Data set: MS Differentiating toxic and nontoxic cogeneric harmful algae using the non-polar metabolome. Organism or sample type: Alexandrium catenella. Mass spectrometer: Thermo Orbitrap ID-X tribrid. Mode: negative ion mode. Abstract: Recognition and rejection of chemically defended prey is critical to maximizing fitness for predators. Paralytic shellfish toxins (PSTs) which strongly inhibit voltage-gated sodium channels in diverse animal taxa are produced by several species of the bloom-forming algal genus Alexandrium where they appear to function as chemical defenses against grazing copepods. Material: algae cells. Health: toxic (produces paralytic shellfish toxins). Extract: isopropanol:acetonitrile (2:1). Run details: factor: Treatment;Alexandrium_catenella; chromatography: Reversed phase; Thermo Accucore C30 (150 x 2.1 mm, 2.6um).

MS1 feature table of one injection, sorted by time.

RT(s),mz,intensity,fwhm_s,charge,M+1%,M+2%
173,994.577,1.5e5,4,-,-,-
173,1037.240,1.1e5,3,-,-,-
173,189.100,9.4e4,3,-,-,-
173,1015.564,3.9e5,4,1,52,-
173,594.549,2.1e5,5,-,-,-
173,732.527,1.8e5,4,-,-,-
173,459.327,1.6e5,8,-,-,-
174,1248.905,4.3e5,4,1,99,48
174,580.339,4.3e5,4,1,46,-
174,1272.867,1.6e5,4,1,72,-
174,975.533,1.1e5,6,-,-,-
174,1151.706,1.0e5,3,-,-,-
174,637.385,3.7e5,4,1,63,-
174,841.511,3.7e5,5,-,-,-
174,655.388,3.3e5,4,1,48,-
174,443.248,3.2e5,6,-,-,-
174,803.197,3.0e5,4,1,60,-
174,761.488,2.4e5,5,-,-,-
174,1225.959,1.9e5,5,1,88,-
175,1720.019,3.4e5,3,1,116,51
175,197.808,2.6e5,3,-,-,-
175,195.811,2.2e5,2,-,-,-
175,868.514,1.9e5,3,1,81,-
175,950.600,1.9e5,3,1,61,-
175,170.833,1.6e5,2,-,-,-
175,817.434,1.5e5,4,-,-,-
175,639.448,1.3e5,2,-,-,-
175,487.020,1.1e5,4,-,-,-
175,172.830,1.1e5,3,-,-,-
175,168.836,1.0e5,4,-,-,-
175,833.485,8.2e4,2,-,-,-
176,487.395,3.5e5,3,1,28,-
176,927.533,3.3e5,3,1,36,-
176,811.489,3.0e5,4,1,42,-
176,958.823,2.3e5,2,1,61,-
176,658.433,2.1e5,8,-,-,-
176,906.595,1.8e5,3,1,53,-
176,889.535,1.6e5,4,-,-,-
176,1353.909,1.2e5,3,-,-,-
176,787.467,1.2e5,3,-,-,-
176,832.559,1.1e5,3,-,-,-
176,625.385,4.1e5,3,1,39,-
176,323.013,1.4e5,5,-,-,-
176,647.376,1.4e5,3,-,-,-
176,1162.919,1.1e5,6,-,-,-
176,925.645,9.9e4,4,-,-,-
177,999.536,2.4e5,3,1,56,-
177,1212.916,1.7e5,13,-,-,-
177,341.004,1.3e5,4,-,-,-
177,355.019,1.3e5,6,-,-,-
177,960.570,1.0e5,2,-,-,-
177,419.032,9.0e4,6,-,-,-
177,433.012,8.2e4,4,-,-,-
177,403.346,4.3e5,3,1,20,25
177,527.353,4.0e5,3,1,23,-
177,829.439,2.9e5,3,-,-,-
177,772.491,2.3e5,3,1,64,-
177,159.975,2.0e5,4,-,-,-
177,1099.568,1.8e5,3,1,77,-
177,770.542,1.6e5,3,1,48,-
177,877.588,1.5e5,3,-,-,-
177,355.285,1.3e5,2,-,-,-
177,391.001,1.2e5,7,-,-,-
177,965.632,1.0e5,2,1,54,-
177,241.011,8.8e4,3,-,-,-
177,711.423,8.7e4,4,-,-,-
177,519.027,8.6e4,3,-,-,-
177,670.482,8.0e4,3,-,-,-
177,894.551,8.0e4,4,-,-,-
177,273.017,7.8e4,4,-,-,-
178,781.752,4.4e5,3,1,48,-
178,680.511,3.2e5,4,1,38,-
178,465.432,3.2e5,4,1,44,-
178,764.532,2.7e5,3,1,52,-
178,789.495,2.3e5,7,-,-,-
178,481.363,2.2e5,3,-,-,-
178,462.359,1.7e5,6,1,40,-
178,794.490,1.5e5,8,1,42,-
178,850.568,1.3e5,3,-,-,-
178,1262.913,1.2e5,7,-,-,-
178,308.998,1.2e5,4,-,-,-
178,194.989,1.0e5,4,-,-,-
178,358.994,1.0e5,7,-,-,-
178,1265.982,1.0e5,4,-,-,-
178,827.496,8.5e4,4,-,-,-
178,368.998,8.4e4,3,-,-,-
178,667.479,8.2e4,6,-,-,-
178,867.493,3.4e5,5,1,52,-
178,1255.670,3.4e5,4,1,84,28
178,611.500,2.0e5,4,1,40,-
178,853.580,1.3e5,3,1,59,-
178,748.498,1.1e5,3,-,-,-
178,896.590,8.8e4,3,-,-,-
178,435.007,8.5e4,18,-,-,-
179,865.492,1.5e5,6,-,-,-
179,796.558,1.2e5,6,1,40,-
179,537.490,8.3e4,4,-,-,-
179,857.488,2.2e5,4,-,-,-
179,1702.983,1.2e5,2,-,-,-
179,664.479,1.2e5,5,-,-,-
179,1587.987,1.1e5,3,1,149,-
179,894.502,9.4e4,2,-,-,-
179,453.359,9.3e4,8,-,-,-
179,951.478,8.5e4,3,-,-,-
180,695.510,3.5e5,7,1,41,19
180,168.836,1.4e5,3,-,-,-
180,790.499,1.4e5,7,-,-,-
180,793.477,1.1e5,3,-,-,-
180,461.364,1.1e5,3,-,-,-
180,1825.082,8.9e4,3,-,-,-
181,793.490,2.8e5,3,-,-,-
181,618.458,2.6e5,5,1,49,-
181,346.177,2.0e5,5,-,-,-
181,170.833,1.5e5,3,-,-,-
181,832.616,1.2e5,3,-,-,-
181,1877.039,1.2e5,4,-,-,-
181,846.460,1.1e5,3,-,-,-
181,535.474,1.1e5,4,-,-,-
181,856.485,4.5e5,4,-,-,-
181,1018.640,2.7e5,5,1,51,26
181,828.518,2.2e5,4,1,71,-
181,173.435,2.2e5,6,-,-,-
181,1631.981,1.9e5,3,1,106,-
181,1005.502,1.8e5,5,1,69,-
181,301.217,1.6e5,4,-,-,-
181,644.474,1.4e5,4,-,-,-
181,483.009,1.1e5,20,-,-,-
181,939.421,1.0e5,3,-,-,-
181,794.478,9.9e4,5,-,-,-
181,733.030,8.4e4,9,-,-,-
182,1398.960,3.2e5,4,1,107,-
182,941.516,2.2e5,4,-,-,-
182,517.267,2.1e5,4,-,-,-
182,696.514,1.8e5,6,-,-,-
182,773.500,1.8e5,7,1,63,-
182,1062.926,1.2e5,12,-,-,-
182,1475.912,2.9e5,3,1,84,-
182,689.463,2.8e5,6,1,42,-
182,1675.975,2.4e5,3,1,112,81
182,1771.115,1.9e5,3,1,115,31
182,851.495,1.7e5,3,1,62,-
182,1466.974,1.1e5,9,-,-,-
182,702.443,8.5e4,3,-,-,-
183,1051.256,2.9e5,3,1,42,-
183,201.802,2.4e5,3,-,-,-
183,1342.922,2.1e5,3,1,58,-
183,1669.070,2.1e5,3,1,102,60
183,1869.138,1.2e5,3,-,-,-
183,160.842,1.2e5,3,-,-,-
183,1871.142,9.8e4,2,-,-,-
183,162.839,8.1e4,2,-,-,-
183,1005.580,5.1e5,4,1,67,24
183,805.439,3.1e5,4,1,41,-
183,643.388,9.6e4,3,-,-,-
183,672.449,9.2e4,4,-,-,-
183,753.471,9.0e4,3,-,-,-
183,1044.603,8.0e4,3,-,-,-
184,926.658,1.5e5,4,1,71,-
184,837.585,9.6e4,3,1,67,-
184,463.023,8.5e4,10,-,-,-
184,802.548,2.3e5,4,1,70,-
184,764.436,2.0e5,3,-,-,-
184,231.932,1.5e5,6,-,-,-
184,785.485,8.6e4,3,-,-,-
185,814.530,1.7e5,3,1,48,-
185,792.473,1.6e5,2,-,-,-
185,405.017,1.5e5,3,-,-,-
185,1438.997,1.5e5,3,1,66,-
185,982.663,1.2e5,8,1,90,-
185,1312.910,1.0e5,9,-,-,-
186,816.481,3.0e5,4,1,63,-
186,704.496,2.9e5,3,1,47,-
186,648.484,1.9e5,3,1,40,-
186,736.514,1.5e5,3,-,-,-
186,1533.966,1.5e5,2,-,-,-
186,437.023,1.3e5,17,-,-,-
186,1448.088,1.1e5,3,-,-,-
186,502.355,1.1e5,4,-,-,-
186,241.011,1.0e5,3,-,-,-
186,226.995,8.8e4,13,-,-,-
186,333.018,8.3e4,11,-,-,-
186,383.189,4.1e5,3,1,26,-
186,760.454,2.4e5,3,1,40,-
186,1400.975,2.4e5,4,1,92,42
186,1578.131,2.0e5,3,1,74,-
187,858.501,2.1e5,6,1,51,-
187,674.428,1.2e5,2,-,-,-
187,204.989,1.0e5,16,-,-,-
187,636.521,9.0e4,2,-,-,-
187,479.091,8.4e4,15,-,-,-
187,1588.063,8.2e4,2,-,-,-
187,1253.773,2.7e5,4,1,71,38
187,471.400,2.0e5,4,-,-,-
187,944.572,1.9e5,6,1,69,-
187,866.556,1.9e5,4,1,46,-
187,700.492,1.9e5,6,-,-,-
187,283.265,1.7e5,6,-,-,-
187,644.474,1.7e5,4,-,-,-
187,896.517,1.7e5,4,1,52,-
187,848.501,1.4e5,4,-,-,-
